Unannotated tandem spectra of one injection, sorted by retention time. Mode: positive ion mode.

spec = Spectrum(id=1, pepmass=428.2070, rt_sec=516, data=[(135.0797, 134), (149.0924, 482), (163.1095, 215), (166.9861, 162), (167.9898, 235), (191.1416, 854), (192.1454, 91), (260.0179, 522), (316.0793, 839), (317.0816, 398), (372.1385, 623), (373.1418, 284), (375.1407, 76), (428.2027, 999)])

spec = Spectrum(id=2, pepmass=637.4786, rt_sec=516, data=[(223.1473, 645), (224.1432, 345), (251.1383, 409), (269.1461, 810), (311.1612, 587), (335.2657, 348), (353.2140, 321), (363.2686, 324), (381.2754, 828), (423.2838, 999), (441.2927, 384), (465.3338, 735), (525.3411, 394), (578.4618, 352)])

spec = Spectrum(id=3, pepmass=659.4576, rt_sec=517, data=[(239.0884, 243), (269.1507, 110), (333.1558, 102), (335.1942, 167), (353.2036, 116), (443.3255, 111), (445.2562, 108), (487.3111, 100), (547.3317, 220), (548.3470, 106), (577.4492, 123), (599.4457, 162), (600.4412, 151), (659.4542, 999)])

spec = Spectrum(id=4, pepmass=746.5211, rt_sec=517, data=[(115.0744, 377), (117.0872, 891), (186.1224, 347), (195.0022, 668), (313.1956, 282), (389.2517, 533), (396.3110, 280), (447.2906, 999), (451.1988, 290), (551.4915, 290), (563.3879, 332), (603.5157, 327), (622.4330, 277), (685.4744, 427)])

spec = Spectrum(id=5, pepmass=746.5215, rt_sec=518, data=[(117.0860, 420), (175.1271, 629), (195.0004, 999), (197.1070, 375), (233.1692, 362), (389.2574, 407), (447.2855, 315), (564.3714, 349), (603.4958, 312), (621.4276, 470), (685.4719, 761), (686.4687, 317), (737.5016, 470), (743.7668, 354)])

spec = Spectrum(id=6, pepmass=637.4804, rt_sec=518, data=[(223.1450, 999), (251.1327, 262), (252.1436, 190), (269.1497, 736), (307.2054, 253), (311.1581, 307), (335.1973, 303), (353.2039, 627), (363.2576, 176), (381.2760, 674), (382.2773, 227), (423.2870, 213), (465.3288, 656), (577.4486, 564)])

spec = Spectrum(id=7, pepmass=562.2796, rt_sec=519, data=[(189.1255, 44), (231.1726, 40), (233.1496, 52), (247.2041, 999), (248.2078, 142), (339.2319, 42), (356.1118, 78), (395.2928, 42), (562.2794, 205)])

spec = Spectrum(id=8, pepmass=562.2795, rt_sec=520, data=[(161.1322, 34), (183.0703, 33), (189.1296, 31), (191.1410, 40), (233.1538, 66), (247.2039, 999), (248.2080, 188), (282.2814, 33), (356.1028, 54), (365.1494, 42), (395.2863, 73), (560.4028, 34), (562.2791, 115)])

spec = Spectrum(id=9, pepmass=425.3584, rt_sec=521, data=[(119.0823, 68), (159.9958, 79), (166.9864, 134), (175.1418, 66), (264.2344, 61), (277.1784, 83), (327.0124, 68), (333.1276, 53), (349.1266, 47), (377.2252, 47), (383.2372, 60), (384.0681, 38), (425.3590, 999)])

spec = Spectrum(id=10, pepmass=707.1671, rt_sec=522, data=[(226.0354, 72), (281.0513, 54), (300.0645, 65), (342.0208, 50), (355.0691, 105), (356.0660, 62), (358.0595, 49), (361.0207, 59), (381.3018, 61), (453.2119, 93), (454.2200, 50), (579.3528, 103), (705.4825, 94), (707.1725, 999)])

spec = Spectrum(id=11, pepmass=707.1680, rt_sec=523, data=[(202.0651, 164), (251.0428, 176), (266.9909, 157), (327.0704, 378), (328.0752, 159), (355.0686, 153), (355.2822, 481), (358.0564, 163), (381.2954, 202), (454.2554, 156), (579.3633, 404), (580.3674, 283), (705.5017, 422), (707.1643, 999)])

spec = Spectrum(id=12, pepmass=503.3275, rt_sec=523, data=[(210.2066, 75), (216.0769, 109), (220.0016, 100), (251.0435, 999), (252.0508, 128), (263.2350, 80), (291.1678, 72), (323.8187, 79), (341.3261, 80), (377.1827, 103), (385.2077, 86), (390.2581, 101), (441.8061, 85), (445.3358, 110)])

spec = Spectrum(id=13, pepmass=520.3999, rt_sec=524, data=[(149.0958, 148), (163.1086, 76), (190.1205, 128), (191.1036, 230), (208.1305, 52), (209.1171, 76), (232.1290, 114), (250.1414, 999), (251.1478, 83), (278.1378, 168), (296.1467, 238), (297.1482, 48), (408.2692, 96), (520.3971, 503)])

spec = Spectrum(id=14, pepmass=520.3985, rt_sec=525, data=[(163.1142, 63), (181.1218, 69), (190.1201, 59), (191.1030, 251), (209.1153, 107), (232.1300, 158), (237.1069, 88), (250.1420, 999), (251.1432, 156), (278.1348, 288), (296.1460, 181), (297.1477, 82), (408.2749, 136), (520.3956, 707)])

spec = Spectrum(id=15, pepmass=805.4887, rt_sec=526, data=[(163.1102, 259), (219.1707, 70), (415.1739, 999), (416.1757, 156), (471.2379, 997), (472.2415, 215), (473.2357, 73), (527.2972, 910), (528.3028, 347), (563.2239, 117), (581.2397, 101), (619.2802, 139), (675.3548, 104), (731.4133, 138)])

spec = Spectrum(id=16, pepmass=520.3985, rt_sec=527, data=[(149.0927, 90), (163.1103, 73), (190.1181, 145), (191.1053, 259), (208.1342, 43), (209.1157, 98), (232.1291, 136), (250.1401, 999), (251.1454, 212), (278.1365, 196), (296.1455, 187), (297.1465, 50), (408.2675, 96), (520.3925, 219)])

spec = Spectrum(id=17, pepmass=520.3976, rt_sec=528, data=[(149.0919, 92), (163.1089, 66), (181.1205, 72), (190.1209, 117), (191.1064, 295), (209.1185, 62), (233.1420, 51), (250.1436, 999), (251.1501, 151), (278.1383, 150), (279.1374, 51), (296.1484, 147), (408.2830, 66), (520.4031, 164)])

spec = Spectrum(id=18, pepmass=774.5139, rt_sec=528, data=[(184.0737, 73), (270.1469, 60), (288.1552, 78), (298.1364, 52), (306.1679, 67), (334.1599, 100), (335.1650, 66), (352.1738, 150), (389.2383, 72), (679.4641, 66), (714.4864, 177), (715.4853, 160), (772.4864, 145), (774.5096, 999)])

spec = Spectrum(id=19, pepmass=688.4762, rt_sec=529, data=[(244.1352, 42), (251.0862, 97), (262.1400, 64), (290.1365, 49), (308.1494, 205), (309.1490, 86), (341.2135, 49), (516.3271, 149), (576.3427, 88), (577.3589, 91), (628.4573, 167), (629.4617, 62), (686.4634, 138), (688.4739, 999)])

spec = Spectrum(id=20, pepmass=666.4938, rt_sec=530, data=[(115.0842, 426), (216.1348, 283), (244.1320, 301), (262.1404, 718), (272.1241, 203), (280.1531, 165), (290.1374, 391), (308.1490, 999), (309.1489, 280), (326.1643, 158), (351.2686, 178), (351.3001, 181), (369.3134, 169), (622.0245, 220)])

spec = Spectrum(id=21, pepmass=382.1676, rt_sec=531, data=[(109.0951, 39), (165.9756, 362), (166.9860, 157), (168.9827, 42), (199.9633, 999), (200.9657, 88), (201.9607, 132)])

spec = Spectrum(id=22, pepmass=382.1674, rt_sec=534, data=[(165.9763, 236), (166.9834, 174), (199.9642, 999), (200.9649, 121), (201.9596, 98), (340.3533, 81)])

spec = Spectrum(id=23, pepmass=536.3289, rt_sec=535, data=[(161.1271, 109), (224.2374, 159), (251.0478, 134), (253.0410, 947), (261.1785, 172), (282.2875, 266), (309.1037, 999), (310.1082, 202), (363.7879, 180), (365.1657, 632), (366.1683, 350), (408.7828, 186), (497.2513, 163), (497.2694, 163)])

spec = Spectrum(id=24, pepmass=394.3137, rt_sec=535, data=[(95.0457, 195), (100.1114, 169), (105.0758, 153), (109.0207, 139), (125.0947, 197), (135.0231, 143), (137.0378, 774), (149.1304, 164), (166.1648, 137), (167.0026, 184), (167.0344, 172), (199.9633, 352), (283.2733, 171), (392.3901, 999)])

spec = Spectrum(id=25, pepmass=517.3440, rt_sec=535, data=[(121.0988, 109), (182.1902, 92), (194.1096, 94), (251.0469, 465), (252.2312, 111), (253.0464, 129), (279.9309, 88), (307.1079, 847), (308.1090, 356), (308.1386, 95), (312.9823, 88), (363.1707, 999), (365.1693, 168), (419.2334, 371)])

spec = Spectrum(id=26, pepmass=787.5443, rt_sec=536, data=[(125.0806, 112), (214.1183, 129), (343.2161, 139), (351.2286, 114), (392.3960, 109), (459.2544, 125), (461.2417, 110), (548.3084, 127), (575.4896, 114), (663.4453, 122), (675.4349, 107), (727.5251, 296), (728.5308, 155), (787.5442, 999)])

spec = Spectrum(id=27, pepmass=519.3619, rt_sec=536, data=[(108.0845, 89), (164.0634, 113), (235.0714, 89), (250.1454, 96), (251.0426, 195), (281.0557, 141), (307.1134, 231), (307.1715, 102), (363.1597, 154), (364.1701, 200), (377.1775, 91), (408.2402, 129), (462.1730, 89), (519.3640, 999)])

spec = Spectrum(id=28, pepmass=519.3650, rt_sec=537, data=[(167.9939, 104), (189.0946, 95), (229.1408, 86), (232.1324, 97), (251.0527, 218), (252.1563, 100), (307.1055, 82), (309.1032, 111), (363.1727, 100), (377.1839, 190), (407.2438, 137), (517.3423, 118), (517.3892, 153), (519.3667, 999)])

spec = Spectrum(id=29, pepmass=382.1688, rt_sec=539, data=[(165.9766, 236), (166.9844, 262), (199.9641, 999), (200.9683, 114), (201.9609, 103), (298.3083, 251), (299.3159, 86)])

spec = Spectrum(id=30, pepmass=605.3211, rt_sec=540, data=[(128.9207, 357), (170.9691, 999), (177.0933, 256), (181.0450, 432), (181.0772, 128), (213.1528, 148), (221.1069, 150), (256.1054, 185), (279.1280, 154), (325.1105, 151), (346.2179, 148), (354.1064, 136), (603.4130, 176), (603.4748, 128)])

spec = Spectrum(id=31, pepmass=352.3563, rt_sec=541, data=[(130.1541, 61), (167.9914, 366), (169.9857, 51), (171.1468, 41), (197.1698, 52), (231.1144, 32), (239.0193, 42), (239.1411, 27), (269.7236, 23), (298.2964, 43), (349.1183, 60), (350.1670, 41), (352.3562, 999)])

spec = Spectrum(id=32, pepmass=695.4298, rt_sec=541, data=[(115.0852, 282), (119.0870, 55), (198.9985, 56), (264.2486, 52), (307.1601, 55), (307.3187, 59), (331.2230, 53), (377.3057, 100), (378.3034, 141), (395.3272, 69), (418.1857, 49), (439.2270, 51), (693.5826, 112), (695.4354, 999)])

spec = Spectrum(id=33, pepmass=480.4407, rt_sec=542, data=[(207.2174, 74), (210.2189, 67), (224.2340, 999), (224.2693, 55), (225.1988, 51), (225.2394, 130), (267.9373, 55), (270.2423, 355), (371.8106, 63), (379.2650, 49), (400.7794, 68), (447.3236, 47), (477.2471, 56), (478.4475, 52)])

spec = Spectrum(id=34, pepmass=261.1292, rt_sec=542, data=[(132.0577, 98), (167.0654, 52), (179.0420, 140), (206.2058, 64), (210.8865, 145), (216.1196, 72), (258.8007, 166), (261.1295, 999)])

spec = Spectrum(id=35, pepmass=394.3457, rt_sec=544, data=[(109.0977, 54), (134.0960, 154), (135.0976, 50), (149.0198, 62), (165.9515, 75), (165.9787, 160), (167.9921, 78), (199.9647, 382), (200.9621, 50), (225.1635, 50), (310.3105, 47), (322.2526, 134), (375.3008, 48), (394.3435, 999)])

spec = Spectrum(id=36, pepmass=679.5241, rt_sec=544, data=[(115.0830, 213), (116.0823, 186), (335.1942, 999), (336.2021, 405), (337.1927, 215), (351.2944, 336), (352.3052, 182), (363.2635, 196), (369.3112, 222), (391.2662, 212), (465.3417, 824), (466.3378, 360), (519.3658, 161), (679.5146, 192)])

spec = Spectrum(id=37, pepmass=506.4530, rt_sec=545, data=[(95.0840, 73), (111.1156, 36), (149.1288, 38), (166.1634, 43), (224.2367, 999), (225.1666, 60), (225.2340, 109), (251.0403, 55), (259.0812, 33), (270.2475, 213), (271.2451, 51), (320.1549, 33), (445.7974, 32), (503.2835, 56)])

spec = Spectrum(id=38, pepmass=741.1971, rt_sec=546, data=[(149.0404, 173), (167.0525, 245), (225.0382, 173), (239.0927, 309), (266.9950, 173), (281.0487, 618), (282.0533, 164), (299.0596, 999), (326.9653, 231), (341.0170, 279), (355.0681, 350), (359.0287, 755), (415.0404, 351), (416.0362, 218)])

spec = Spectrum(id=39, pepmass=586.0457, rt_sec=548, data=[(116.0816, 214), (137.1003, 172), (159.1190, 168), (173.1311, 728), (174.1330, 397), (176.1468, 174), (301.2242, 178), (316.2039, 164), (425.2102, 201), (455.9908, 189), (507.2964, 206), (558.0204, 999), (559.0231, 214), (586.0542, 351)])

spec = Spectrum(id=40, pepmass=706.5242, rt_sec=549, data=[(306.1316, 100), (316.1232, 120), (370.1460, 180), (418.2551, 114), (437.2483, 112), (453.2096, 160), (482.2823, 176), (563.4986, 394), (564.5102, 161), (565.5000, 127), (579.3582, 211), (594.3902, 470), (595.4016, 304), (706.5223, 999)])

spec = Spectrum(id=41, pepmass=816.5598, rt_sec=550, data=[(138.0560, 138), (204.0825, 69), (250.1144, 92), (284.1235, 72), (318.1704, 73), (332.1736, 77), (334.1714, 72), (362.1605, 95), (646.4285, 72), (662.5245, 69), (702.4464, 71), (814.5431, 391), (815.0390, 230), (816.5560, 999)])

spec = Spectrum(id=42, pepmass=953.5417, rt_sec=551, data=[(163.1071, 334), (205.1184, 162), (415.1903, 143), (471.2268, 81), (563.2252, 999), (564.2376, 440), (619.2854, 598), (620.2873, 302), (675.3455, 570), (676.3562, 199), (677.3520, 119), (731.4100, 390), (732.4127, 323), (733.4223, 155)])

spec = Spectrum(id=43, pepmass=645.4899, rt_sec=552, data=[(177.0865, 999), (178.0861, 57), (190.1225, 45), (193.1162, 403), (194.1197, 52), (209.1487, 55), (265.1758, 172), (304.1556, 45), (309.1992, 187), (337.2372, 247), (338.2321, 70), (339.2524, 43), (378.2245, 55), (469.3458, 72)])

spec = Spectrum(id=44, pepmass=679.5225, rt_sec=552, data=[(115.0870, 237), (279.1396, 278), (335.1970, 898), (353.2026, 300), (391.2567, 999), (409.2691, 489), (437.3347, 291), (465.3297, 621), (466.3353, 290), (467.3335, 271), (483.3415, 342), (521.3911, 253), (595.4672, 390), (679.5242, 303)])

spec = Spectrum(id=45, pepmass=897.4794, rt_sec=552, data=[(108.0600, 68), (163.1089, 123), (205.1181, 96), (217.1042, 89), (406.1852, 66), (415.1725, 134), (471.2367, 72), (563.2288, 999), (564.2278, 296), (619.2856, 383), (620.2620, 86), (620.2941, 161), (675.3442, 422), (676.3495, 144)])

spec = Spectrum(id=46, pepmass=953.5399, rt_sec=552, data=[(111.0806, 136), (163.1103, 400), (415.1799, 153), (513.2556, 142), (563.2281, 999), (564.2318, 692), (619.2919, 867), (620.3027, 507), (622.3108, 136), (675.3657, 451), (676.3674, 174), (731.4086, 511), (732.4292, 171), (733.4230, 142)])

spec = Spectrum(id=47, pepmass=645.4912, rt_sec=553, data=[(177.0858, 999), (178.0879, 184), (190.1197, 117), (193.1183, 200), (265.1767, 285), (266.1840, 112), (286.1420, 212), (309.2018, 326), (337.2342, 294), (360.2224, 129), (378.2226, 222), (379.2267, 95), (406.2247, 120), (469.3419, 94)])

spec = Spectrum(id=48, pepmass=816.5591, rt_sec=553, data=[(219.0960, 59), (263.0917, 64), (300.1535, 62), (321.1461, 70), (360.2142, 61), (362.1573, 137), (450.2039, 60), (644.4510, 66), (706.5250, 72), (756.5347, 229), (757.5554, 62), (814.5344, 239), (815.0352, 87), (816.5623, 999)])

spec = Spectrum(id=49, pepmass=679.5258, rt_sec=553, data=[(115.0840, 519), (121.1005, 142), (217.0227, 162), (279.1308, 293), (335.1965, 999), (348.1618, 152), (352.2814, 173), (353.2029, 290), (409.2748, 131), (465.3254, 439), (466.3343, 185), (521.3835, 138), (595.4656, 135), (677.4777, 160)])

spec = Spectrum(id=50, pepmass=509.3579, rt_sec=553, data=[(210.2111, 35), (225.1856, 36), (229.1900, 35), (285.1122, 209), (286.1172, 44), (303.8193, 36), (324.2107, 34), (363.8922, 50), (397.2351, 323), (398.2365, 110), (399.2478, 40), (438.2815, 58), (507.3461, 49), (509.3622, 999)])

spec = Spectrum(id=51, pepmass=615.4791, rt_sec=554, data=[(151.0763, 158), (167.0678, 97), (169.0488, 263), (177.0866, 999), (178.0892, 215), (193.1180, 609), (195.0630, 304), (196.0599, 105), (221.0409, 99), (223.0571, 607), (241.0709, 395), (337.2380, 185), (338.2339, 99), (469.3463, 136)])

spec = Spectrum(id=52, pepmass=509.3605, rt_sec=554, data=[(135.1182, 114), (205.1602, 112), (285.1068, 182), (305.2316, 137), (329.1974, 122), (344.2123, 132), (397.2361, 436), (398.2326, 312), (407.1418, 125), (464.2892, 114), (506.3543, 155), (506.4041, 169), (507.3109, 145), (509.3630, 999)])

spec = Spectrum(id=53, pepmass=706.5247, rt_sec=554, data=[(169.0508, 162), (251.0894, 167), (290.1418, 159), (306.1389, 179), (324.1416, 185), (370.1486, 206), (436.2721, 263), (482.2761, 276), (483.2809, 184), (563.5022, 646), (564.5039, 214), (594.3972, 477), (704.5657, 163), (706.5211, 999)])

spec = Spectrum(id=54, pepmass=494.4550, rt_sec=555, data=[(115.0396, 106), (136.1177, 105), (147.1184, 94), (210.2201, 500), (224.2352, 999), (225.2396, 136), (226.2462, 98), (227.2540, 95), (270.2409, 101), (270.2659, 101), (284.2859, 105), (289.7899, 109), (318.7879, 158), (363.7820, 126)])

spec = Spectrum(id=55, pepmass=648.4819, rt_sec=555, data=[(189.1117, 220), (190.1218, 804), (191.1262, 223), (245.1167, 383), (276.1629, 226), (286.1429, 999), (304.1542, 624), (322.1638, 648), (350.1528, 269), (378.2274, 910), (406.2223, 380), (435.2931, 220), (490.3450, 204), (648.4731, 481)])

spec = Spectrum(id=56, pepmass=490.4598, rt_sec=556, data=[(142.9834, 76), (143.0851, 92), (172.1207, 107), (182.1860, 196), (213.0368, 98), (242.2057, 100), (252.2285, 83), (267.2903, 97), (284.2920, 999), (291.2608, 76), (332.9289, 104), (406.7906, 118), (420.4225, 322), (427.1563, 101)])

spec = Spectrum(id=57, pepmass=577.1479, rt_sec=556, data=[(165.9764, 73), (187.1100, 914), (188.1108, 83), (215.1791, 181), (229.1586, 53), (243.1729, 412), (244.1771, 121), (261.1290, 111), (354.0997, 104), (382.1626, 88), (410.1591, 999), (411.1621, 280), (412.1615, 123), (577.1508, 172)])

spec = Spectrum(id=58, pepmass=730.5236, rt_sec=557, data=[(155.0164, 64), (211.0521, 67), (221.0790, 76), (229.0878, 77), (258.1456, 92), (341.2102, 149), (589.5203, 200), (591.5161, 87), (618.4059, 299), (673.4786, 70), (674.4530, 69), (728.4874, 115), (728.5268, 183), (730.5172, 999)])

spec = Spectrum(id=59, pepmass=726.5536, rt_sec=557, data=[(182.0793, 320), (200.0950, 317), (211.0593, 224), (228.0858, 999), (290.1448, 266), (294.2038, 223), (294.2252, 205), (340.2173, 497), (452.3372, 480), (470.3403, 281), (484.3740, 181), (512.3525, 195), (554.4025, 284), (618.4056, 193)])

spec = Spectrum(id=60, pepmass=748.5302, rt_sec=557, data=[(182.0779, 77), (195.0036, 305), (228.0865, 207), (269.1143, 70), (312.2171, 81), (334.1584, 73), (475.3007, 65), (524.2864, 68), (576.3934, 104), (636.4287, 139), (688.5122, 563), (689.5096, 270), (690.5211, 94), (748.5345, 999)])

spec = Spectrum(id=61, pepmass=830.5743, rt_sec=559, data=[(178.1269, 47), (334.1599, 195), (335.0934, 47), (335.1671, 55), (441.2448, 50), (525.1656, 62), (658.4558, 52), (718.4225, 44), (770.5598, 87), (771.5436, 56), (772.5648, 53), (827.6265, 54), (828.5643, 210), (830.5758, 999)])

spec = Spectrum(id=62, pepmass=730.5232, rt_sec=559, data=[(237.0735, 128), (294.1315, 207), (294.2024, 92), (295.2270, 92), (477.3149, 166), (534.9957, 123), (537.9622, 88), (589.5171, 211), (590.5173, 92), (591.5126, 115), (617.3845, 89), (618.3893, 106), (728.4980, 170), (730.5264, 999)])

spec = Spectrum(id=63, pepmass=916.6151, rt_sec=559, data=[(259.1353, 56), (287.1288, 46), (314.1683, 69), (332.1900, 68), (342.1720, 74), (360.1739, 52), (396.2034, 45), (423.1774, 44), (471.2445, 44), (855.6005, 44), (856.5811, 63), (857.5908, 83), (914.5876, 64), (916.6118, 999)])

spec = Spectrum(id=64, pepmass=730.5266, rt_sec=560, data=[(237.0782, 189), (239.0885, 359), (294.1357, 376), (391.2778, 498), (392.2906, 207), (417.2909, 118), (477.3143, 546), (478.3243, 257), (589.5153, 162), (590.5140, 188), (618.4153, 230), (670.4981, 178), (728.4954, 255), (730.5186, 999)])

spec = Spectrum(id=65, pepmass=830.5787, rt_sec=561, data=[(260.1621, 37), (286.1404, 43), (288.1602, 61), (295.1150, 60), (304.1641, 43), (306.1669, 53), (334.1638, 159), (352.1782, 55), (658.4214, 38), (718.4568, 43), (770.5579, 137), (771.5557, 62), (828.5675, 89), (830.5784, 999)])

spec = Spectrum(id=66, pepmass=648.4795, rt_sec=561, data=[(190.1182, 474), (193.0496, 254), (211.0586, 799), (229.0690, 261), (286.1431, 999), (294.1342, 480), (304.1532, 623), (322.1696, 362), (350.1611, 343), (406.2214, 383), (475.3032, 264), (535.3193, 311), (536.3247, 323), (537.3354, 326)])

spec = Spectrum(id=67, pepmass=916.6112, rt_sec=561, data=[(306.1631, 125), (314.1754, 217), (316.1969, 110), (317.1931, 125), (324.1509, 125), (342.1859, 115), (360.1769, 228), (416.2187, 112), (421.2232, 111), (434.2336, 118), (792.5276, 122), (913.6448, 152), (914.6454, 115), (916.6161, 999)])

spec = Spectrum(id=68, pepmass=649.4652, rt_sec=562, data=[(195.0670, 52), (213.0721, 82), (214.0699, 29), (286.1435, 53), (304.1440, 44), (322.1602, 48), (423.1904, 29), (518.3398, 29), (535.3259, 56), (537.3392, 147), (538.3383, 59), (589.4416, 49), (647.4471, 285), (649.4650, 999)])

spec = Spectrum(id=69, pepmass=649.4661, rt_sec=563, data=[(183.0603, 38), (195.0681, 35), (213.0733, 210), (245.1172, 40), (286.1404, 57), (294.1361, 53), (425.1999, 39), (477.3186, 50), (535.3268, 127), (537.3417, 129), (538.3403, 94), (589.4412, 35), (647.4531, 188), (649.4662, 999)])

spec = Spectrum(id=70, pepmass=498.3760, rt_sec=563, data=[(129.0672, 343), (129.0931, 158), (129.1244, 165), (130.0706, 180), (137.0086, 277), (137.0388, 518), (158.1496, 120), (163.0615, 180), (207.1137, 999), (241.0921, 130), (332.2480, 142), (389.2491, 130), (423.3526, 155), (495.3361, 148)])

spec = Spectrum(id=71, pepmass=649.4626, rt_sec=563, data=[(167.0649, 34), (213.0722, 194), (286.1475, 39), (294.1316, 100), (304.1482, 29), (425.2247, 29), (477.3217, 35), (535.3200, 71), (537.3400, 70), (537.3677, 60), (538.3326, 46), (589.4387, 93), (647.4524, 189), (649.4626, 999)])

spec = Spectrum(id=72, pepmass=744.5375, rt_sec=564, data=[(135.1132, 68), (194.9996, 238), (308.1459, 156), (334.1555, 71), (520.2928, 81), (551.4973, 115), (573.4009, 97), (632.4106, 164), (633.4106, 95), (684.5159, 193), (688.5187, 72), (741.5062, 101), (742.5223, 295), (744.5388, 999)])

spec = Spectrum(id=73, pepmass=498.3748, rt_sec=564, data=[(105.0211, 117), (105.0359, 116), (109.0114, 149), (129.0705, 460), (137.0393, 999), (139.0316, 75), (193.0468, 80), (205.1014, 142), (207.1199, 835), (257.1002, 83), (270.2227, 78), (325.1001, 97), (386.2470, 110), (496.4644, 139)])

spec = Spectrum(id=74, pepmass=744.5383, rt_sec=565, data=[(195.0014, 110), (216.1313, 36), (234.1455, 36), (290.1429, 82), (308.1462, 213), (460.2667, 46), (572.3922, 134), (573.3987, 38), (632.4135, 87), (684.5198, 197), (685.5213, 115), (741.5053, 53), (742.5206, 172), (744.5380, 999)])

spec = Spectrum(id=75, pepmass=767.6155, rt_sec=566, data=[(177.1577, 181), (283.1627, 177), (288.1253, 232), (296.0303, 176), (308.1512, 999), (310.1218, 197), (315.1646, 197), (395.2097, 174), (424.2620, 183), (483.2814, 223), (579.3754, 228), (593.4374, 217), (720.5246, 195), (764.0087, 226)])

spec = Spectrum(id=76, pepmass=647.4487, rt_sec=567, data=[(183.0609, 67), (193.0524, 129), (211.0598, 360), (212.0616, 113), (213.0718, 159), (229.0756, 65), (363.1724, 129), (474.2962, 98), (475.3062, 236), (535.3243, 246), (537.3450, 70), (587.4338, 175), (589.4399, 76), (647.4501, 999)])

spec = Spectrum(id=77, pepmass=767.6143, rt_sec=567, data=[(99.0756, 167), (157.1188, 154), (213.0416, 149), (218.1148, 188), (274.1573, 191), (290.1393, 389), (308.1493, 999), (309.1465, 280), (456.3137, 155), (460.2521, 178), (551.4144, 181), (684.4655, 172), (719.5207, 335), (753.4510, 152)])

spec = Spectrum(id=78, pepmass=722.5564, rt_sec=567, data=[(234.1482, 169), (244.1330, 212), (251.0896, 64), (262.1445, 230), (263.1457, 78), (272.1228, 111), (280.1537, 114), (290.1367, 382), (308.1479, 999), (327.0780, 71), (454.2151, 67), (593.3771, 93), (719.5154, 106), (720.5167, 96)])

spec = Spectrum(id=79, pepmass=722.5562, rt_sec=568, data=[(216.1381, 143), (234.1434, 145), (244.1320, 157), (251.0873, 314), (262.1411, 248), (272.1299, 87), (290.1387, 192), (291.1400, 111), (306.1300, 142), (308.1460, 999), (309.1531, 98), (467.2280, 114), (552.4409, 245), (720.5202, 97)])

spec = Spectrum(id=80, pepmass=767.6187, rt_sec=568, data=[(132.0849, 128), (159.1347, 130), (178.9773, 128), (205.1033, 137), (234.2882, 156), (251.0881, 136), (262.1400, 204), (291.1539, 200), (306.1329, 253), (308.1519, 999), (309.1484, 303), (326.1602, 165), (354.2271, 156), (767.6083, 175)])

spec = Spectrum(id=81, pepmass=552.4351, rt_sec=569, data=[(133.0811, 38), (137.0385, 42), (163.1147, 48), (223.1719, 40), (224.2339, 162), (225.2354, 48), (270.2398, 59), (281.3025, 47), (305.1236, 41), (363.1919, 47), (383.2480, 46), (550.5300, 81), (550.6182, 54), (552.4353, 999)])

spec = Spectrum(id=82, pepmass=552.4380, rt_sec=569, data=[(95.0798, 67), (150.0278, 62), (162.1278, 76), (168.9861, 71), (224.2346, 179), (235.0421, 62), (251.0832, 70), (270.2373, 64), (305.1068, 98), (306.1026, 73), (387.1960, 146), (462.4737, 68), (550.6260, 131), (552.4343, 999)])

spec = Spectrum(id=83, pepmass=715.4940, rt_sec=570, data=[(149.0424, 102), (173.1292, 914), (174.1365, 126), (185.1342, 93), (204.1144, 87), (255.2138, 176), (256.2090, 88), (327.2298, 999), (328.2372, 121), (345.1777, 149), (400.2712, 102), (453.2218, 89), (576.5096, 89), (593.3634, 149)])

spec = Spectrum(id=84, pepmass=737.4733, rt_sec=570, data=[(163.1117, 37), (197.1482, 29), (216.1398, 34), (308.1466, 122), (326.1589, 33), (575.4277, 176), (576.4248, 42), (627.4449, 31), (719.5151, 36), (734.4177, 33), (735.4391, 38), (735.4829, 31), (735.5284, 34), (737.4733, 999)])

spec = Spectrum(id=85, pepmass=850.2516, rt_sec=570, data=[(217.1002, 90), (223.0616, 237), (281.0481, 132), (282.0507, 96), (285.0060, 94), (297.0864, 102), (299.0640, 293), (341.0165, 165), (355.0698, 999), (356.0682, 269), (359.0278, 305), (371.1008, 107), (429.0865, 335), (445.1227, 146)])

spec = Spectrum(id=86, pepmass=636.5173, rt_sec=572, data=[(150.0927, 90), (163.1112, 181), (190.1217, 201), (192.1344, 374), (193.0824, 71), (216.0949, 90), (218.1159, 172), (220.0970, 246), (236.1238, 118), (246.1108, 95), (262.1064, 331), (264.1199, 999), (265.1207, 100), (310.3149, 62)])

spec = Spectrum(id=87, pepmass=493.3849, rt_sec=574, data=[(149.1365, 57), (243.1988, 54), (251.8110, 87), (269.1342, 170), (272.8034, 54), (291.8080, 54), (318.7867, 56), (319.7986, 77), (381.2617, 999), (382.2615, 128), (383.2673, 168), (397.7916, 65), (406.7969, 58), (493.3815, 620)])

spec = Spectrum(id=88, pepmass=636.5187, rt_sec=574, data=[(150.0884, 93), (163.1070, 136), (165.1258, 56), (190.1203, 213), (192.1363, 314), (218.1154, 174), (220.0990, 64), (236.1247, 233), (246.1087, 64), (264.1214, 999), (265.1239, 164), (282.1325, 57), (327.0824, 56), (453.2174, 81)])

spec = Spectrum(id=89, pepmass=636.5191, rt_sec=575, data=[(163.1119, 73), (190.1236, 121), (191.1246, 62), (192.1364, 299), (206.1135, 51), (218.1193, 88), (236.1263, 227), (237.1311, 50), (264.1217, 999), (265.1197, 63), (310.3018, 50), (327.0738, 82), (453.2141, 94), (579.3664, 81)])

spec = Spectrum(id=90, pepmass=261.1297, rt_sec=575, data=[(135.1104, 186), (153.1777, 95), (172.0636, 66), (192.1146, 76), (210.8891, 103), (232.1629, 100), (256.9387, 106), (261.1267, 999)])

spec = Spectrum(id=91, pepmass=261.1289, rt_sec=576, data=[(119.0628, 102), (128.9677, 59), (156.0777, 100), (164.1019, 62), (167.0839, 78), (175.1012, 37), (177.0728, 73), (200.0979, 68), (230.8630, 96), (233.8990, 79), (234.1160, 149), (261.1283, 999)])

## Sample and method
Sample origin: Trachymyrmex septentrionalis fungus garden (with Leucoagaricus fungus)
MS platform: maXis
Study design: Fungus gardens of the ant Trachymyrmex septentrionalis were collected from colonies at several sites and extracted with dichloromethane-methanol. The study is a survey of fungus garden chemistry by LC-MS/MS, with solvent blanks and standard mixes as controls.
Material: fungus garden
Latitude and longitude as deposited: 34.92 N, 79.35 W
Health: healthy
Extract: dichloromethane-methanol 2:1
Setting: North Carolina (colony collection site)
Method: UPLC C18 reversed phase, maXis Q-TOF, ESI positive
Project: Fungus-growing T. septentrionalis Gardens Extracts LC-MS/MS
